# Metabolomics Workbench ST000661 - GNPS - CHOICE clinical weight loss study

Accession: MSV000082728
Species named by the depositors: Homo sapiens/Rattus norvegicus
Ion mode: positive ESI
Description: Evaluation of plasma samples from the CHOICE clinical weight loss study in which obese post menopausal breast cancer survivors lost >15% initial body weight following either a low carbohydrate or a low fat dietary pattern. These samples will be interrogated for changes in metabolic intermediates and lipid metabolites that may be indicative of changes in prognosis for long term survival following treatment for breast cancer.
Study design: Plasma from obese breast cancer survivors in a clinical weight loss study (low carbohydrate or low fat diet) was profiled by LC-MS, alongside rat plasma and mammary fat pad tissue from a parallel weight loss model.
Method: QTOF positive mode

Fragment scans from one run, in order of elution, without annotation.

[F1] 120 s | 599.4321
(104.107,0.03)  (219.174,0.02)  (318.199,0.03)  (319.195,1.00)  (337.206,0.05)  (470.238,0.04)  (599.435,0.74)

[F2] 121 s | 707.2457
(146.876,0.02)  (217.017,0.09)  (232.982,0.04)  (324.907,0.18)  (366.969,0.05)  (427.011,0.71)  (445.026,0.05)  (455.693,0.05)  (457.153,0.95)  (513.214,0.47)  (655.886,0.03)  (707.249,1.00)

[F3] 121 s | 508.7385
(104.109,0.86)  (166.065,0.72)  (184.075,0.38)  (319.266,1.00)

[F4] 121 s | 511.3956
(86.099,0.05)  (104.108,0.22)  (105.111,0.06)  (125.001,0.07)  (166.062,0.02)  (184.074,1.00)  (185.076,0.29)  (258.111,0.02)  (328.294,0.05)  (434.275,0.02)  (493.348,0.45)  (509.742,0.05)

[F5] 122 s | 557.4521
(195.035,0.02)  (227.177,0.02)  (431.312,0.02)  (497.243,0.05)  (539.448,0.08)  (557.455,1.00)

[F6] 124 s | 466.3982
(175.148,0.14)  (195.042,0.26)  (213.053,0.38)  (214.056,0.24)  (259.012,0.64)  (260.026,0.33)  (279.232,0.19)  (389.342,0.25)  (395.328,0.17)  (403.356,1.00)  (413.340,0.57)  (431.350,0.93)  (449.359,0.66)  (466.392,0.15)

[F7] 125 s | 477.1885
(319.202,1.00)  (436.177,0.39)

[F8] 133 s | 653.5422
(59.064,0.14)  (59.073,0.02)  (184.075,0.09)  (185.073,0.06)  (185.082,0.02)  (186.074,0.01)  (459.234,0.04)  (459.342,0.01)  (459.363,0.01)  (593.201,0.03)  (593.236,0.05)  (612.396,0.02)  (651.461,0.02)  (653.545,1.00)

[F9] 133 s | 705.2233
(217.017,0.47)  (448.994,0.06)  (455.135,0.23)  (511.197,1.00)  (705.227,0.88)

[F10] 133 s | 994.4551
(321.031,0.05)  (377.093,0.25)  (433.155,0.43)  (489.214,1.00)  (506.239,0.28)  (865.304,0.07)  (921.375,0.10)  (934.335,0.03)  (977.421,0.14)  (994.445,0.50)

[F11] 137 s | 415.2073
(59.063,0.02)  (217.020,0.02)  (241.132,0.02)  (294.266,0.03)  (295.193,0.91)  (296.196,0.03)  (303.082,0.06)  (313.208,0.12)  (319.250,0.02)  (355.197,0.02)  (355.219,0.10)  (355.240,0.09)  (415.208,1.00)

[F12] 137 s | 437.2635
(232.985,0.02)  (243.092,0.05)  (261.100,0.02)  (295.195,1.00)  (313.204,0.18)  (336.225,0.06)  (355.216,0.16)  (377.197,0.32)  (395.202,0.03)  (396.235,0.06)  (396.268,0.03)

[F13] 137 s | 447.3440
(59.067,0.07)  (116.970,0.02)  (189.166,0.03)  (195.037,0.46)  (253.091,0.18)  (295.213,0.08)  (447.338,1.00)

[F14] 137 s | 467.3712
(155.107,0.07)  (299.191,0.05)  (404.362,0.10)  (413.344,0.06)  (414.347,0.18)  (431.291,0.09)  (431.344,0.06)  (431.359,0.12)  (432.351,0.06)  (449.342,0.09)  (449.365,0.30)  (450.361,0.19)  (450.375,0.09)  (467.371,1.00)

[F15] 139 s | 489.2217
(146.873,0.06)  (148.887,0.16)  (232.981,0.43)  (250.993,0.03)  (294.997,0.15)  (295.192,0.06)  (429.016,0.14)  (429.136,0.07)  (489.222,1.00)

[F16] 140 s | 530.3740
(148.890,0.03)  (232.984,0.24)  (471.287,0.07)  (471.306,0.02)  (489.221,1.00)  (489.325,0.03)  (507.240,0.02)  (530.376,0.12)

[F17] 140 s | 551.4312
(148.886,0.03)  (184.071,0.06)  (184.086,0.03)  (185.080,0.06)  (233.000,0.05)  (295.048,0.05)  (295.194,1.00)  (313.203,0.10)  (319.190,0.03)  (487.275,0.07)  (490.232,0.11)  (491.160,0.13)  (491.227,0.26)  (551.435,0.35)

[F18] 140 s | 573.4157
(116.969,0.02)  (119.087,0.02)  (195.034,0.14)  (311.264,0.03)  (385.369,0.03)  (429.237,0.02)  (453.179,0.37)  (471.200,0.01)  (513.205,0.01)  (513.235,0.07)  (513.324,0.12)  (555.440,0.06)  (555.483,0.04)  (573.415,1.00)

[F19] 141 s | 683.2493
(146.870,0.03)  (195.033,0.04)  (232.984,0.07)  (324.908,0.21)  (427.010,1.00)  (445.017,0.11)  (683.248,0.95)

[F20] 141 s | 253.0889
(59.064,0.41)  (88.939,0.02)  (114.952,0.06)  (116.969,0.72)  (134.979,0.04)  (152.990,0.03)  (195.036,1.00)  (253.091,0.07)

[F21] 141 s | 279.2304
(67.057,0.03)  (79.060,0.04)  (95.089,0.03)  (98.977,0.13)  (135.117,0.05)  (149.023,1.00)  (158.995,0.09)  (159.034,0.07)  (173.063,0.03)  (201.048,0.26)  (205.081,0.03)  (205.089,0.10)  (219.078,0.04)  (279.230,0.35)

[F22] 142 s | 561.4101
(195.040,0.05)  (457.240,0.05)  (501.222,0.15)  (520.260,0.05)  (543.411,0.05)  (561.413,1.00)

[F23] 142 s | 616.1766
(498.141,0.10)  (557.158,0.30)  (605.867,0.07)  (616.177,1.00)

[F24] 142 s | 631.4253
(104.110,0.07)  (195.031,0.03)  (353.206,0.17)  (437.118,0.07)  (487.275,0.16)  (487.289,0.05)  (511.208,0.04)  (546.354,0.51)  (571.154,0.12)  (571.198,0.08)  (571.222,0.04)  (571.291,0.06)  (573.421,0.02)  (631.434,1.00)

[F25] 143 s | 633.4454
(104.109,0.03)  (184.078,0.04)  (195.032,0.03)  (299.134,0.05)  (353.201,0.02)  (498.148,0.04)  (536.352,0.05)  (546.342,0.05)  (560.141,0.03)  (571.178,0.01)  (573.285,0.02)  (573.415,0.16)  (615.435,0.03)  (633.441,1.00)

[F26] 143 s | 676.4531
(125.002,0.01)  (184.073,0.29)  (557.158,0.02)  (616.176,0.24)  (616.272,0.01)  (676.453,1.00)

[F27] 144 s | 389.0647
(116.969,0.39)  (134.978,0.06)  (152.989,0.02)  (195.036,1.00)  (371.053,0.17)  (389.063,0.06)

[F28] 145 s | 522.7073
(104.109,0.10)  (124.999,0.11)  (184.077,1.00)  (378.344,0.38)  (504.415,0.54)  (504.445,0.33)

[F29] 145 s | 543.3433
(86.100,0.02)  (104.107,0.12)  (162.946,0.03)  (184.074,0.10)  (260.922,0.02)  (341.303,0.05)  (447.289,0.02)  (459.219,0.07)  (477.238,0.02)  (506.288,0.04)  (506.358,0.15)  (513.816,0.07)  (524.319,0.02)  (543.344,1.00)

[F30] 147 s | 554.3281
(104.109,0.98)  (223.063,0.72)  (262.082,0.50)  (338.929,0.88)  (355.069,0.30)  (433.157,1.00)  (494.173,0.36)

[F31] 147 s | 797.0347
(104.108,0.06)  (184.074,0.08)  (501.150,0.06)  (506.353,0.08)  (524.371,0.24)  (546.357,0.17)  (794.503,0.06)  (797.036,1.00)

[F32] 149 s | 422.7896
(112.993,0.03)  (162.945,0.03)  (184.072,0.06)  (192.956,0.05)  (208.003,0.03)  (240.105,0.05)  (281.692,0.03)  (321.211,1.00)  (322.213,0.05)  (323.232,0.10)  (339.225,0.07)  (362.239,0.04)  (381.233,0.03)  (422.791,0.20)

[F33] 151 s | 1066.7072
(104.109,0.02)  (487.279,0.05)  (546.350,0.10)  (681.243,0.02)  (784.373,0.02)  (784.503,0.03)  (925.513,0.01)  (925.611,0.01)  (963.477,0.06)  (1006.511,0.02)  (1006.565,0.02)  (1006.660,0.02)  (1036.732,0.02)  (1066.708,1.00)

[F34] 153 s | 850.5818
(184.074,0.06)  (465.232,0.20)  (487.273,0.06)  (487.288,0.07)  (546.347,0.39)  (656.407,0.04)  (656.433,0.31)  (667.451,0.33)  (701.423,0.09)  (701.442,0.06)  (790.368,0.06)  (791.435,0.10)  (791.462,0.17)  (850.582,1.00)

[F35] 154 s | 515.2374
(146.874,0.02)  (148.889,0.04)  (232.981,0.27)  (233.207,0.02)  (250.995,0.04)  (265.183,0.02)  (321.210,0.10)  (395.115,0.02)  (515.239,1.00)

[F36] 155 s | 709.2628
(148.886,0.04)  (232.979,0.08)  (323.888,0.03)  (324.905,0.16)  (324.918,0.06)  (427.010,1.00)  (445.015,0.07)  (445.035,0.04)  (515.242,0.04)  (709.266,0.96)

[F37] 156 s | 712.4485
(146.981,0.02)  (184.073,0.01)  (324.905,0.01)  (518.378,0.05)  (529.386,0.36)  (581.242,0.06)  (637.305,0.04)  (637.338,0.01)  (638.296,0.02)  (653.377,0.29)  (653.418,0.01)  (654.118,0.01)  (710.197,0.09)  (712.447,1.00)

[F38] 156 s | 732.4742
(184.075,0.04)  (448.974,0.02)  (450.000,0.02)  (489.349,0.14)  (489.416,0.01)  (529.377,0.03)  (549.394,0.02)  (549.408,0.06)  (549.427,0.02)  (613.345,0.10)  (672.391,0.06)  (673.393,0.12)  (730.152,0.02)  (732.475,1.00)

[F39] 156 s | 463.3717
(195.041,0.13)  (342.018,0.12)  (403.214,1.00)  (417.362,0.13)  (445.367,0.04)

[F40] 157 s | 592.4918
(279.234,0.07)  (321.213,0.09)  (389.329,0.16)  (420.352,0.06)  (445.338,0.07)  (461.361,0.09)  (521.423,0.07)  (532.242,0.08)  (539.436,0.10)  (557.455,1.00)  (574.454,0.07)  (575.462,0.57)  (575.487,0.10)  (592.499,0.25)

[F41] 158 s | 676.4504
(124.999,0.02)  (184.073,0.33)  (616.174,0.32)  (659.287,0.09)  (674.308,0.03)  (676.451,1.00)

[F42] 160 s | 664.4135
(86.099,0.02)  (125.000,0.03)  (184.072,0.48)  (185.074,0.03)  (660.287,0.22)  (664.417,1.00)

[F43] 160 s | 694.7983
(184.078,0.02)  (337.021,0.02)  (579.533,1.00)  (579.577,0.06)  (581.237,0.32)  (581.261,0.07)  (633.427,0.12)  (634.451,0.08)  (637.300,0.31)  (656.273,0.09)  (676.500,0.06)  (686.277,0.05)  (686.301,0.12)  (694.796,0.20)

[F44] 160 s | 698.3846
(525.177,0.03)  (526.181,0.07)  (581.240,0.08)  (582.244,0.31)  (637.302,0.12)  (638.307,1.00)

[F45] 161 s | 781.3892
(337.021,0.06)  (369.177,0.06)  (525.179,0.07)  (526.186,0.08)  (581.241,0.08)  (582.245,0.33)  (638.305,0.07)  (659.289,0.08)  (660.279,0.09)  (708.304,0.12)  (721.296,0.06)  (764.368,1.00)  (764.407,0.10)  (781.388,0.22)

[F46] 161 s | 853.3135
(195.034,0.02)  (217.017,0.37)  (657.193,0.02)  (659.286,0.65)  (853.311,1.00)

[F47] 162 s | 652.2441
(184.076,1.00)  (337.021,0.26)  (637.299,0.36)

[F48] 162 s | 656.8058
(337.022,0.02)  (393.087,0.02)  (525.178,0.04)  (526.184,0.03)  (527.184,0.07)  (581.242,0.22)  (582.245,0.11)  (583.248,0.33)  (637.303,0.52)  (638.308,0.03)  (639.310,1.00)  (654.332,0.06)  (656.809,0.10)

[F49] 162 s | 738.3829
(101.074,0.02)  (102.093,0.13)  (102.130,0.03)  (337.025,0.02)  (393.084,0.05)  (525.185,0.04)  (555.397,0.02)  (581.240,0.27)  (637.301,0.71)  (644.323,0.04)  (659.287,0.04)  (720.302,0.05)  (738.388,1.00)

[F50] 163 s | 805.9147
(321.207,0.08)  (525.173,0.13)  (581.242,0.45)  (583.245,0.04)  (635.265,0.04)  (637.306,0.75)  (637.331,0.18)  (656.283,0.21)  (659.298,0.04)  (660.282,0.06)  (665.279,0.12)  (769.376,0.07)  (797.402,1.00)  (805.918,0.82)

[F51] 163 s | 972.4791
(581.239,0.17)  (637.303,1.00)  (654.329,0.27)  (972.479,0.22)

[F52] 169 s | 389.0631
(116.969,0.36)  (134.979,0.05)  (152.989,0.02)  (195.036,1.00)  (371.055,0.18)  (389.065,0.06)

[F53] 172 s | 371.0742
(116.969,0.50)  (118.982,0.02)  (134.980,0.06)  (152.995,0.03)  (159.015,0.03)  (184.859,0.05)  (195.037,1.00)  (266.999,0.02)  (268.949,0.14)  (293.006,0.03)  (295.001,0.02)  (310.997,0.16)  (329.008,0.30)  (353.041,0.06)

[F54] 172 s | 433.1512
(116.979,0.02)  (238.994,0.10)  (321.034,0.57)  (377.087,1.00)  (433.154,0.65)

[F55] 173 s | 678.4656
(86.097,0.02)  (184.073,0.26)  (214.984,0.01)  (496.338,0.01)  (618.148,0.03)  (618.192,0.09)  (618.372,0.03)  (678.469,1.00)

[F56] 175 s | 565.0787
(116.969,0.03)  (195.036,0.27)  (268.948,0.05)  (310.995,0.06)  (329.008,0.12)  (353.042,0.03)  (371.054,1.00)  (565.082,0.11)

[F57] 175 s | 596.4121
(137.060,0.33)  (195.041,0.09)  (401.192,0.11)  (402.200,0.51)  (403.358,0.85)  (406.372,0.07)  (468.355,0.16)  (543.353,0.05)  (543.375,0.12)  (560.481,0.17)  (561.487,0.15)  (578.223,0.10)  (578.483,0.17)  (596.408,1.00)

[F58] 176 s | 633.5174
(59.065,0.16)  (59.074,0.07)  (116.968,0.02)  (195.037,0.04)  (353.202,0.10)  (355.212,0.16)  (439.242,0.02)  (439.315,0.03)  (498.137,0.05)  (571.177,0.20)  (573.310,0.01)  (615.190,0.04)  (615.443,0.08)  (633.516,1.00)

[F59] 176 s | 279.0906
(57.077,0.04)  (98.977,0.20)  (121.034,0.04)  (149.024,1.00)  (158.998,0.16)  (159.031,0.05)  (201.045,0.55)  (219.016,0.04)  (279.092,0.81)

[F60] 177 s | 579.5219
(59.066,0.16)  (121.104,0.17)  (171.101,0.09)  (185.120,0.11)  (245.218,0.13)  (293.252,0.14)  (385.219,0.27)  (385.345,0.09)  (419.354,0.21)  (435.382,0.17)  (525.454,0.11)  (543.471,0.30)  (561.486,1.00)  (561.516,0.22)
